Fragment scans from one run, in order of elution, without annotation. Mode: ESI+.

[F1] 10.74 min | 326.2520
mz | Relative intensity
310.183 | 1000
215.895 | 453
326.249 | 450
180.878 | 423
285.096 | 347
136.125 | 288
310.163 | 286
254.115 | 253
229.102 | 247
268.135 | 223
267.130 | 212
243.891 | 194
137.121 | 188
239.099 | 188
163.049 | 159
283.237 | 159
298.267 | 159
98.965 | 153
308.232 | 153
149.138 | 147
183.968 | 141
212.059 | 141

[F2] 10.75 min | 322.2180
mz | Relative intensity
151.156 | 1000
163.152 | 687
245.135 | 590
106.080 | 482
278.171 | 458
144.081 | 434
209.085 | 373
159.120 | 361
111.084 | 325
307.114 | 301
93.073 | 289
109.101 | 277
251.163 | 277
239.949 | 265
81.069 | 253
105.040 | 253
137.136 | 253
241.072 | 253
266.110 | 253
287.259 | 253
97.103 | 241
203.040 | 241

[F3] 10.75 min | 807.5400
mz | Relative intensity
807.544 | 1000
802.704 | 35
562.396 | 33
767.028 | 31
621.389 | 27
184.074 | 23
614.411 | 23
475.278 | 21
408.810 | 20
701.474 | 19
725.379 | 18
253.069 | 17
443.774 | 17
574.103 | 17
611.147 | 17
696.340 | 17
539.275 | 16
593.763 | 16
639.211 | 16

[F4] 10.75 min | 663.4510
mz | Relative intensity
645.430 | 1000
446.905 | 889
225.082 | 845
233.109 | 800
289.186 | 778
292.225 | 689
405.239 | 667
535.311 | 600
589.288 | 578
618.234 | 578
383.221 | 556
645.346 | 556
267.113 | 533
271.206 | 511
517.345 | 511
198.083 | 444
412.981 | 444
623.016 | 444
515.250 | 422
317.093 | 400
385.300 | 400
564.216 | 400

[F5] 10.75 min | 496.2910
mz | Relative intensity
256.264 | 1000
375.972 | 614
322.191 | 586
414.938 | 529
433.279 | 457
467.820 | 428
131.069 | 400
207.102 | 385
338.075 | 371
139.986 | 357
455.273 | 343
415.820 | 329
240.133 | 314
297.209 | 314
415.202 | 314
478.343 | 314
133.087 | 300
211.093 | 300
337.169 | 300
385.196 | 300
434.332 | 300
468.322 | 300

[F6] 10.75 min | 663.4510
mz | Relative intensity
642.401 | 1000
560.268 | 954
472.250 | 744
115.071 | 698
554.814 | 698
267.202 | 674
292.210 | 674
116.917 | 628
301.139 | 628
586.239 | 582
337.219 | 558
653.318 | 558
119.098 | 512
299.145 | 488
641.736 | 488
69.047 | 465
175.147 | 465
471.474 | 465
641.300 | 465
351.207 | 442
468.237 | 442
472.127 | 442

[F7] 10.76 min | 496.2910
mz | Relative intensity
256.261 | 1000
128.103 | 956
468.814 | 869
147.115 | 717
142.165 | 652
317.252 | 652
425.375 | 609
286.949 | 587
388.009 | 587
190.136 | 543
285.814 | 543
450.316 | 521
464.305 | 521
467.253 | 521
467.326 | 478
479.251 | 478
256.220 | 456
195.012 | 435
331.137 | 435
384.294 | 435
414.803 | 435
467.305 | 435

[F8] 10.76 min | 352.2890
mz | Relative intensity
81.074 | 1000
83.051 | 932
95.086 | 657
107.088 | 540
109.100 | 540
121.101 | 540
79.052 | 509
149.133 | 498
125.096 | 445
299.281 | 445
207.076 | 434
123.112 | 424
203.168 | 403
209.192 | 403
317.132 | 392
335.181 | 392
70.069 | 371
93.074 | 360
209.161 | 339
280.168 | 339
95.093 | 329
119.083 | 329

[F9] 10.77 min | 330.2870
mz | Relative intensity
289.269 | 1000
177.160 | 547
217.176 | 387
149.135 | 377
289.159 | 340
149.032 | 311
230.146 | 311
257.142 | 302
80.050 | 283
290.968 | 283
314.197 | 255
312.274 | 245
147.112 | 226
165.123 | 226
249.171 | 226
133.109 | 217
185.132 | 198
290.248 | 198
281.214 | 189
286.246 | 189
122.101 | 179
189.072 | 179

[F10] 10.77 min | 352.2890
mz | Relative intensity
311.266 | 1000
107.087 | 727
97.107 | 684
173.133 | 673
317.299 | 664
135.121 | 637
79.055 | 636
334.254 | 518
95.088 | 504
145.102 | 473
81.071 | 440
121.106 | 409
140.962 | 409
120.091 | 400
312.246 | 364
137.103 | 345
311.312 | 336
275.239 | 327
223.206 | 318
93.064 | 255
293.160 | 255
135.086 | 245

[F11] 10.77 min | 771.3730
mz | Relative intensity
771.378 | 1000
567.312 | 184
568.327 | 54
567.333 | 50
437.205 | 50
568.301 | 44
542.963 | 34
117.088 | 31
583.850 | 27
758.655 | 26
726.495 | 25
429.249 | 24
207.055 | 23
441.202 | 23
520.269 | 23
646.277 | 23
215.144 | 22
439.138 | 22
524.317 | 22
758.105 | 22
544.706 | 20
561.912 | 20

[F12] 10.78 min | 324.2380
mz | Relative intensity
261.255 | 1000
91.059 | 875
322.252 | 781
283.258 | 594
226.148 | 578
213.167 | 547
124.125 | 531
283.300 | 516
157.104 | 484
282.295 | 484
213.900 | 438
133.071 | 422
240.109 | 422
152.837 | 406
93.976 | 391
138.028 | 391
268.124 | 375
295.064 | 375
135.119 | 359
213.152 | 359
220.106 | 359
255.189 | 359

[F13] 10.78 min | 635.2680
mz | Relative intensity
385.188 | 1000
509.157 | 862
595.238 | 741
479.672 | 655
617.338 | 603
284.090 | 569
535.077 | 569
495.355 | 534
487.421 | 517
393.224 | 500
513.264 | 466
453.274 | 448
624.379 | 448
397.118 | 431
436.370 | 431
279.975 | 414
361.070 | 414
556.190 | 414
560.599 | 414
577.767 | 414
615.541 | 397
628.037 | 397

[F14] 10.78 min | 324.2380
mz | Relative intensity
324.240 | 1000
306.189 | 454
148.090 | 422
215.888 | 357
283.273 | 316
211.119 | 308
280.201 | 308
84.089 | 284
200.146 | 284
95.084 | 275
198.129 | 268
307.241 | 227
128.074 | 219
116.952 | 211
180.187 | 203
184.888 | 195
186.123 | 195
250.079 | 195
266.194 | 195
273.261 | 195
284.101 | 195
266.183 | 187

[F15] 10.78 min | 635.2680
mz | Relative intensity
599.383 | 1000
333.199 | 760
426.121 | 747
418.688 | 600
121.109 | 587
320.182 | 533
555.301 | 480
579.304 | 467
608.720 | 467
495.076 | 427
329.141 | 373
536.426 | 373
252.181 | 360
493.778 | 333
607.365 | 333
308.150 | 320
432.212 | 320
440.651 | 320
608.385 | 320
409.241 | 293
273.144 | 280
541.351 | 280

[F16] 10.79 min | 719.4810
mz | Relative intensity
719.488 | 1000
656.383 | 26
638.007 | 21
172.103 | 19
717.166 | 19
426.699 | 16
632.453 | 16
287.925 | 14
373.057 | 14
573.288 | 14
655.977 | 14
551.746 | 13
622.029 | 13
539.645 | 12
642.146 | 12
676.396 | 12
227.206 | 12
312.986 | 12
385.172 | 12
658.553 | 12
342.328 | 11
437.305 | 11

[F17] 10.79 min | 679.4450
mz | Relative intensity
323.235 | 1000
404.802 | 909
619.336 | 705
527.322 | 659
359.992 | 614
304.080 | 568
556.082 | 568
638.410 | 568
499.262 | 545
526.261 | 545
251.131 | 500
597.054 | 500
639.003 | 500
639.197 | 500
404.831 | 477
493.223 | 477
566.232 | 477
339.952 | 455
361.970 | 455
398.209 | 455
492.271 | 455
597.141 | 455

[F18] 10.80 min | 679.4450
mz | Relative intensity
679.440 | 1000
638.049 | 137
169.087 | 98
667.467 | 85
301.078 | 77
555.389 | 70
236.209 | 64
479.202 | 64
617.380 | 62
151.057 | 59
477.267 | 59
481.097 | 54
423.401 | 52
557.072 | 52
566.288 | 52
577.933 | 52
619.314 | 52
621.322 | 52
385.173 | 49
666.856 | 49
264.133 | 46
302.068 | 46

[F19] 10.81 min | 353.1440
mz | Relative intensity
189.017 | 1000
210.880 | 133
271.099 | 123
196.141 | 97
171.007 | 91
272.105 | 79
97.106 | 77
272.096 | 60
164.872 | 60
270.231 | 60
265.156 | 58
311.222 | 58
150.095 | 56
312.267 | 56
133.101 | 54
306.150 | 52
312.059 | 52
93.068 | 50
142.948 | 50
205.188 | 50
77.038 | 48
173.011 | 48

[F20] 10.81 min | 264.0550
mz | Relative intensity
208.120 | 1000
249.065 | 890
200.159 | 765
249.054 | 545
250.153 | 529
247.063 | 518
182.099 | 500
222.127 | 482
248.060 | 447
221.118 | 388
235.155 | 353
167.083 | 341
209.115 | 282
234.120 | 282
67.050 | 270
93.066 | 270
235.139 | 270
182.106 | 265
144.077 | 259
208.106 | 259
206.090 | 247
109.102 | 235

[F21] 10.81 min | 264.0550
mz | Relative intensity
249.063 | 1000
249.150 | 732
222.134 | 475
223.124 | 453
236.050 | 401
182.110 | 375
222.122 | 349
140.015 | 340
236.129 | 340
250.065 | 314
109.108 | 297
173.132 | 270
194.096 | 262
223.137 | 262
145.101 | 253
208.114 | 252
123.086 | 244
246.140 | 244
250.147 | 244
208.122 | 236
248.053 | 236
224.045 | 227

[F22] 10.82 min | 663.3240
mz | Relative intensity
285.175 | 1000
543.393 | 462
413.250 | 376
166.084 | 355
435.349 | 312
307.255 | 301
288.133 | 258
422.969 | 258
448.927 | 258
443.143 | 247
561.199 | 247
622.267 | 247
494.883 | 237
618.406 | 237
621.907 | 237
105.072 | 226
401.080 | 226
586.098 | 226
600.390 | 226
643.711 | 226
487.157 | 215
582.196 | 215

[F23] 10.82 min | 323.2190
mz | Relative intensity
198.138 | 1000
177.167 | 606
105.074 | 468
183.083 | 457
252.190 | 436
99.034 | 404
163.148 | 404
236.139 | 404
308.163 | 394
117.074 | 383
148.125 | 383
250.159 | 362
212.067 | 319
222.088 | 319
237.134 | 319
274.261 | 319
112.987 | 309
204.093 | 298
273.260 | 298
306.240 | 298
149.130 | 287
185.130 | 277

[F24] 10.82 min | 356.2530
mz | Relative intensity
268.036 | 1000
251.104 | 776
285.262 | 673
316.256 | 655
175.060 | 569
278.227 | 569
247.116 | 534
276.134 | 517
135.122 | 500
245.031 | 483
137.053 | 466
315.261 | 466
184.062 | 448
189.072 | 448
193.104 | 414
256.864 | 414
258.266 | 414
175.040 | 379
315.217 | 379
121.103 | 362
165.868 | 328
174.126 | 328

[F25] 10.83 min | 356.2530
mz | Relative intensity
262.180 | 1000
298.257 | 522
233.853 | 493
176.894 | 435
132.082 | 406
106.075 | 362
257.114 | 362
271.233 | 348
215.861 | 333
256.216 | 333
202.155 | 304
197.179 | 290
240.096 | 290
243.121 | 290
316.175 | 290
170.888 | 275
177.098 | 275
222.144 | 275
81.072 | 261
211.868 | 261
248.136 | 261
301.111 | 261

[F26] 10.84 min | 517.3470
mz | Relative intensity
437.130 | 1000
476.271 | 893
395.143 | 860
209.168 | 633
194.121 | 601
375.807 | 552
418.294 | 552
432.279 | 520
435.149 | 520
431.267 | 487
499.241 | 487
393.127 | 422
346.143 | 390
394.133 | 390
486.316 | 390
490.329 | 390
455.170 | 373
477.190 | 373
436.131 | 357
476.053 | 357
402.778 | 341
117.090 | 325

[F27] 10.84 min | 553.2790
mz | Relative intensity
437.219 | 1000
385.181 | 739
438.222 | 373
335.157 | 241
153.071 | 152
288.956 | 123
223.142 | 119
318.126 | 110
371.143 | 106
403.203 | 106
441.852 | 106
513.187 | 102
534.346 | 102
336.252 | 97
133.088 | 89
97.099 | 85
125.063 | 85
127.042 | 85
145.082 | 85
226.044 | 85
507.094 | 85
156.098 | 81

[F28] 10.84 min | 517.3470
mz | Relative intensity
435.175 | 1000
394.141 | 672
436.167 | 562
145.102 | 515
145.868 | 515
394.185 | 500
433.933 | 484
500.315 | 438
454.399 | 406
189.094 | 375
295.180 | 375
330.021 | 375
436.145 | 375
457.253 | 375
285.866 | 344
286.847 | 344
443.289 | 328
450.303 | 328
487.255 | 328
266.278 | 312
295.010 | 312
338.157 | 312

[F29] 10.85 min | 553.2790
mz | Relative intensity
437.208 | 1000
437.225 | 952
452.232 | 357
105.068 | 309
221.118 | 303
408.692 | 303
463.249 | 249
127.041 | 235
77.037 | 222
385.176 | 202
129.051 | 195
228.227 | 188
490.420 | 188
466.288 | 168
502.757 | 168
387.177 | 161
438.210 | 161
438.780 | 161
374.203 | 152
374.191 | 148
462.513 | 148
386.182 | 141

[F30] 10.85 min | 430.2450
mz | Relative intensity
261.234 | 1000
261.203 | 829
152.089 | 776
389.213 | 587
389.199 | 579
390.203 | 500
389.247 | 434
306.193 | 395
241.174 | 355
242.849 | 355
261.129 | 316
320.884 | 302
184.949 | 276
333.229 | 276
221.026 | 263
245.238 | 250
166.967 | 237
221.986 | 237
311.291 | 237
345.250 | 237
389.149 | 237
390.337 | 237

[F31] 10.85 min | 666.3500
mz | Relative intensity
453.361 | 1000
593.305 | 810
638.319 | 716
625.394 | 689
385.188 | 527
625.516 | 432
273.118 | 392
444.132 | 351
321.167 | 324
385.169 | 324
146.002 | 311
310.985 | 311
421.146 | 311
454.962 | 311
363.107 | 297
290.291 | 284
427.998 | 284
467.198 | 270
591.190 | 270
592.361 | 270
580.169 | 257
579.232 | 243

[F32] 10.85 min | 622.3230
mz | Relative intensity
385.181 | 1000
246.150 | 465
396.293 | 465
349.212 | 398
271.164 | 372
318.141 | 345
541.219 | 345
125.094 | 319
604.320 | 319
416.321 | 305
496.699 | 305
582.946 | 305
245.082 | 279
288.198 | 279
126.070 | 266
258.046 | 266
271.243 | 266
487.829 | 266
546.211 | 266
314.179 | 252
337.130 | 252
523.269 | 252

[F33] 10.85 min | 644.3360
mz | Relative intensity
385.187 | 1000
448.239 | 591
512.155 | 515
514.799 | 470
275.082 | 424
641.517 | 409
491.268 | 394
486.291 | 379
562.450 | 379
127.151 | 348
555.852 | 348
446.536 | 333
570.312 | 333
627.201 | 333
386.239 | 318
385.799 | 303
427.230 | 303
565.276 | 303
617.445 | 303
347.239 | 288
373.133 | 273
484.280 | 273

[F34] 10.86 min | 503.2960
mz | Relative intensity
467.309 | 1000
467.818 | 805
397.242 | 665
380.167 | 634
385.163 | 526
468.309 | 493
467.299 | 411
198.147 | 353
468.283 | 320
254.292 | 271
472.833 | 271
105.070 | 263
247.046 | 263
175.132 | 255
443.288 | 238
472.308 | 230
98.920 | 222
296.185 | 213
381.168 | 213
440.237 | 205
287.144 | 197
379.178 | 197

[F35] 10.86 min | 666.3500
mz | Relative intensity
666.360 | 1000
438.005 | 71
556.291 | 50
564.888 | 48
625.323 | 35
644.430 | 33
210.032 | 32
519.298 | 24
523.461 | 22
215.073 | 21
436.845 | 20
647.298 | 20
365.258 | 19
489.569 | 19
289.232 | 19
310.104 | 19
385.181 | 19
456.197 | 18
530.633 | 17
625.031 | 17
389.804 | 16
507.273 | 16

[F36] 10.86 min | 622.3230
mz | Relative intensity
622.320 | 1000
215.138 | 128
408.996 | 66
268.130 | 60
436.247 | 55
263.114 | 51
323.269 | 45
516.297 | 45
571.257 | 45
600.834 | 45
117.061 | 43
371.176 | 43
595.394 | 43
340.196 | 42
495.227 | 42
500.090 | 40
539.774 | 40
547.882 | 40
309.158 | 38
352.021 | 38
496.194 | 38
581.281 | 38

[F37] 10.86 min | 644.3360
mz | Relative intensity
454.373 | 1000
321.149 | 977
226.066 | 864
603.314 | 750
198.866 | 727
113.023 | 682
417.122 | 659
538.947 | 659
386.183 | 613
591.821 | 591
563.873 | 568
600.155 | 500
444.101 | 477
633.202 | 477
93.069 | 454
385.293 | 454
415.254 | 454
483.074 | 454
133.083 | 432
327.082 | 432
441.237 | 432
182.122 | 409

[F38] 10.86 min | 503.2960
mz | Relative intensity
467.810 | 1000
385.184 | 699
380.169 | 649
380.157 | 632
468.318 | 524
355.110 | 495
331.226 | 485
377.246 | 456
379.154 | 447
461.079 | 437
160.889 | 408
247.047 | 388
280.116 | 388
335.184 | 330
207.101 | 320
346.717 | 320
366.104 | 291
420.195 | 291
495.416 | 272
237.164 | 252
379.135 | 243
276.051 | 233

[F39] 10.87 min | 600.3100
mz | Relative intensity
299.282 | 1000
345.164 | 702
140.090 | 684
257.140 | 596
177.111 | 561
444.158 | 544
443.151 | 491
327.761 | 439
184.118 | 421
526.325 | 404
543.311 | 404
349.232 | 386
385.186 | 386
467.767 | 386
478.101 | 386
361.239 | 368
549.298 | 368
579.322 | 368
582.481 | 368
90.067 | 351
383.194 | 351
472.272 | 351

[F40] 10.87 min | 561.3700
mz | Relative intensity
439.193 | 1000
385.173 | 981
310.193 | 943
241.204 | 868
425.038 | 736
520.749 | 736
275.135 | 566
388.154 | 566
438.168 | 528
354.187 | 509
91.059 | 453
464.884 | 453
530.678 | 453
327.256 | 434
439.113 | 415
521.423 | 415
527.339 | 396
231.029 | 377
370.121 | 377
397.125 | 377
476.746 | 377
521.343 | 377

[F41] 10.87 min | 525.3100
mz | Relative intensity
71.088 | 1000
385.192 | 902
102.059 | 869
489.816 | 803
385.172 | 672
357.093 | 623
496.327 | 623
435.277 | 590
357.115 | 508
246.061 | 492
358.099 | 492
152.142 | 410
401.163 | 410
386.213 | 377
218.948 | 344
221.147 | 344
239.142 | 344
423.225 | 344
208.059 | 328
309.280 | 328
508.090 | 328
444.169 | 311

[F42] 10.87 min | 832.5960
mz | Relative intensity
101.062 | 1000
832.596 | 567
217.145 | 229
217.153 | 148
746.421 | 117
117.091 | 109
102.063 | 98
558.453 | 74
801.736 | 66
803.461 | 66
792.027 | 60
793.801 | 58
186.076 | 54
617.329 | 54
309.219 | 48
425.299 | 48
503.008 | 48
748.388 | 48
801.816 | 48
544.346 | 46
581.435 | 46
473.694 | 44

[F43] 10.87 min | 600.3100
mz | Relative intensity
299.191 | 1000
519.068 | 1000
402.171 | 782
471.416 | 691
385.179 | 673
533.277 | 564
481.374 | 546
497.302 | 546
563.948 | 509
265.999 | 491
87.047 | 455
207.075 | 455
467.701 | 455
590.314 | 455
480.323 | 436
526.322 | 436
309.158 | 400
561.057 | 400
97.066 | 382
452.342 | 382
469.201 | 382
557.258 | 382

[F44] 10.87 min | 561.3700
mz | Relative intensity
350.281 | 1000
385.177 | 802
438.161 | 581
517.337 | 516
374.195 | 500
273.177 | 484
359.192 | 484
89.064 | 468
144.071 | 419
385.187 | 399
327.268 | 387
292.156 | 355
236.976 | 339
266.223 | 339
468.167 | 339
327.248 | 323
352.741 | 323
458.290 | 323
515.062 | 323
282.182 | 306
414.768 | 306
123.118 | 290

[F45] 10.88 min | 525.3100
mz | Relative intensity
357.108 | 1000
385.179 | 971
208.074 | 811
437.263 | 716
239.152 | 636
117.063 | 573
362.042 | 477
420.694 | 462
386.188 | 445
327.206 | 429
389.260 | 429
496.843 | 414
454.230 | 382
457.284 | 382
237.050 | 366
445.692 | 350
358.107 | 334
403.113 | 334
508.224 | 334
516.005 | 334
133.092 | 318
260.162 | 318

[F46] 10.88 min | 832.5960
mz | Relative intensity
217.145 | 1000
101.059 | 890
832.606 | 678
159.105 | 355
101.066 | 223
554.310 | 192
275.187 | 169
798.863 | 101
652.353 | 98
715.332 | 98
733.010 | 89
159.138 | 83
475.265 | 77
291.221 | 74
333.222 | 74
774.419 | 71
234.179 | 68
542.408 | 68
830.582 | 68
240.791 | 65
705.294 | 65
802.376 | 65

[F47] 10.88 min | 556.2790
mz | Relative intensity
385.193 | 1000
60.061 | 667
287.157 | 649
524.462 | 527
207.024 | 439
379.161 | 439
540.241 | 439
303.222 | 421
504.272 | 421
89.058 | 404
352.355 | 404
371.217 | 404
471.243 | 404
528.331 | 386
226.957 | 368
244.856 | 368
257.247 | 368
426.315 | 368
495.333 | 368
113.137 | 351
206.051 | 351
271.151 | 351

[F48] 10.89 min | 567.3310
mz | Relative intensity
314.256 | 1000
388.040 | 831
478.327 | 623
403.907 | 585
289.191 | 528
486.321 | 509
386.181 | 472
512.377 | 453
254.007 | 434
96.090 | 415
222.146 | 396
531.322 | 396
544.341 | 396
446.486 | 377
469.275 | 377
495.319 | 377
497.259 | 377
521.480 | 377
391.119 | 359
485.126 | 359
302.149 | 340
314.180 | 340

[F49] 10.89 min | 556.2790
mz | Relative intensity
133.086 | 1000
385.184 | 989
251.150 | 846
515.211 | 737
373.262 | 684
133.093 | 673
430.243 | 594
221.142 | 558
174.080 | 486
209.090 | 486
512.112 | 468
315.177 | 450
327.203 | 414
385.122 | 414
453.225 | 414
201.126 | 396
175.144 | 378
231.094 | 378
474.262 | 378
534.290 | 378
196.073 | 360
199.167 | 360

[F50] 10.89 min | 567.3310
mz | Relative intensity
567.332 | 1000
385.186 | 387
413.297 | 364
527.254 | 297
493.249 | 208
308.207 | 201
493.295 | 186
486.218 | 178
266.195 | 171
336.225 | 171
351.202 | 171
247.175 | 164
467.251 | 164
302.164 | 156
368.100 | 156
441.283 | 156
358.206 | 149
444.160 | 149
301.068 | 141
414.377 | 141
419.277 | 141
527.123 | 141

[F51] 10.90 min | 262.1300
mz | Relative intensity
170.098 | 1000
247.148 | 535
233.142 | 417
248.074 | 299
156.082 | 236
234.047 | 201
220.121 | 194
77.039 | 181
235.926 | 181
221.095 | 174
165.125 | 167
191.083 | 160
208.111 | 153
158.155 | 146
135.117 | 139
148.119 | 139
246.130 | 139
147.125 | 132
155.077 | 132
190.006 | 125
232.098 | 125
234.185 | 125

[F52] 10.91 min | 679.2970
mz | Relative intensity
656.404 | 1000
396.142 | 477
513.011 | 477
598.248 | 400
449.301 | 369
508.178 | 369
387.195 | 354
481.190 | 354
584.257 | 354
59.045 | 339
549.861 | 308
593.112 | 308
555.800 | 292
590.068 | 292
253.171 | 277
451.306 | 277
468.083 | 277
477.246 | 277
587.273 | 277

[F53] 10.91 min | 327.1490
mz | Relative intensity
310.180 | 1000
239.089 | 482
225.075 | 481
212.075 | 309
253.104 | 278
75.037 | 261
267.130 | 206
87.051 | 175
310.207 | 175
227.087 | 172
268.135 | 172
211.062 | 158
240.098 | 148
226.079 | 137
226.087 | 127
241.113 | 113
309.241 | 100
240.110 | 92
157.145 | 89
139.060 | 86
128.047 | 82
240.180 | 82

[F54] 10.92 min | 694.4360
mz | Relative intensity
694.444 | 1000
184.072 | 197
184.081 | 104
458.455 | 103
489.986 | 98
552.526 | 73
594.934 | 66
580.280 | 63
80.955 | 58
481.244 | 54
505.334 | 44
588.279 | 44
537.911 | 42
513.295 | 41
415.252 | 36
365.215 | 34
511.782 | 34
399.102 | 32
613.146 | 32
677.481 | 32
470.255 | 30
534.276 | 30

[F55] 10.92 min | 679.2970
mz | Relative intensity
650.421 | 1000
674.508 | 854
355.254 | 688
557.359 | 646
509.723 | 584
503.908 | 459
607.484 | 459
632.438 | 459
338.240 | 438
291.001 | 417
409.218 | 417
443.847 | 417
485.926 | 417
527.152 | 417
542.305 | 417
592.363 | 417
621.081 | 417
373.086 | 396
363.195 | 375
371.112 | 375
441.304 | 375
597.194 | 375

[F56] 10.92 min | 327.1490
mz | Relative intensity
310.176 | 1000
310.197 | 471
239.088 | 330
239.098 | 307
226.080 | 277
225.066 | 243
173.107 | 237
311.188 | 230
225.079 | 227
212.060 | 203
253.105 | 194
226.096 | 178
282.064 | 172
241.094 | 169
197.044 | 166
268.980 | 163
267.128 | 154
254.945 | 145
211.050 | 133
211.059 | 125
254.114 | 120
298.231 | 120

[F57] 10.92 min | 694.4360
mz | Relative intensity
184.081 | 1000
115.970 | 991
659.181 | 717
395.960 | 675
513.019 | 653
419.103 | 548
553.361 | 548
331.192 | 527
603.367 | 506
257.194 | 485
608.244 | 464
159.140 | 422
385.179 | 422
538.310 | 422
603.190 | 422
653.040 | 422
538.979 | 401
189.051 | 379
307.256 | 379
637.712 | 379

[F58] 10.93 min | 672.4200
mz | Relative intensity
421.167 | 1000
311.152 | 781
592.216 | 736
631.259 | 621
593.333 | 540
133.086 | 529
637.211 | 402
654.341 | 402
491.349 | 299
553.280 | 299
466.988 | 276
471.215 | 264
53.984 | 253
71.084 | 241
654.874 | 241
447.175 | 230
469.124 | 230
510.291 | 230
327.201 | 207
339.084 | 207
358.738 | 207
460.260 | 207

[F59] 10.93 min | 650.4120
mz | Relative intensity
341.135 | 1000
385.180 | 878
605.328 | 732
149.098 | 683
293.129 | 659
619.507 | 659
292.037 | 610
399.141 | 610
470.153 | 537
605.223 | 512
189.059 | 488
303.246 | 488
304.109 | 488
569.168 | 488
610.972 | 488
101.059 | 464
437.848 | 464
475.234 | 439
490.236 | 439
559.348 | 439
600.873 | 439
628.805 | 439

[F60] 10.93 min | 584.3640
mz | Relative intensity
385.184 | 1000
468.331 | 496
470.944 | 485
467.821 | 390
375.035 | 380
149.140 | 348
522.456 | 338
90.062 | 317
499.293 | 317
282.166 | 295
285.280 | 295
565.423 | 295
459.098 | 285
463.240 | 285
430.294 | 274
133.085 | 253
209.156 | 253
233.175 | 253
454.227 | 253
556.331 | 253
300.269 | 232
238.874 | 222

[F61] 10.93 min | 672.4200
mz | Relative intensity
550.842 | 1000
279.191 | 947
328.203 | 868
615.327 | 868
551.348 | 789
613.369 | 763
385.177 | 738
117.091 | 710
591.076 | 710
611.475 | 710
581.004 | 684
588.316 | 684
177.118 | 658
460.294 | 658
457.188 | 631
272.967 | 605
335.283 | 605
593.323 | 605
637.383 | 605
655.508 | 605
472.270 | 579
654.382 | 579

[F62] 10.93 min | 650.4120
mz | Relative intensity
227.127 | 1000
277.187 | 949
609.360 | 923
262.081 | 718
399.150 | 667
175.125 | 616
183.093 | 616
436.270 | 616
528.057 | 616
596.290 | 616
474.417 | 564
492.262 | 564
117.095 | 539
579.470 | 539
593.176 | 539
625.578 | 539
343.051 | 513
451.173 | 513
467.187 | 513
638.636 | 513
216.858 | 487
467.214 | 487

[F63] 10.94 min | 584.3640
mz | Relative intensity
416.907 | 1000
135.087 | 965
498.316 | 914
467.822 | 724
327.199 | 707
567.391 | 534
256.197 | 517
504.198 | 483
386.111 | 448
163.093 | 431
385.163 | 414
556.295 | 414
325.205 | 397
106.069 | 345
300.078 | 345
318.278 | 345
497.337 | 345
566.422 | 345
99.119 | 328
177.109 | 328
286.280 | 328
385.181 | 328

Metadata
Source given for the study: cover crops
Preparation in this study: Root exudates analyzed by UPLC coupled to Xevo G2-XS Q-TOF mass spectrometer in fast DDA mode.
Study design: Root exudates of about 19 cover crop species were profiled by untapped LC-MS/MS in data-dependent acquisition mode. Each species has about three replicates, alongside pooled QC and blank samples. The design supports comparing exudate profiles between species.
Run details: material: root exudate
Title: CoverCrop RootExudates LCMS/MS DDA
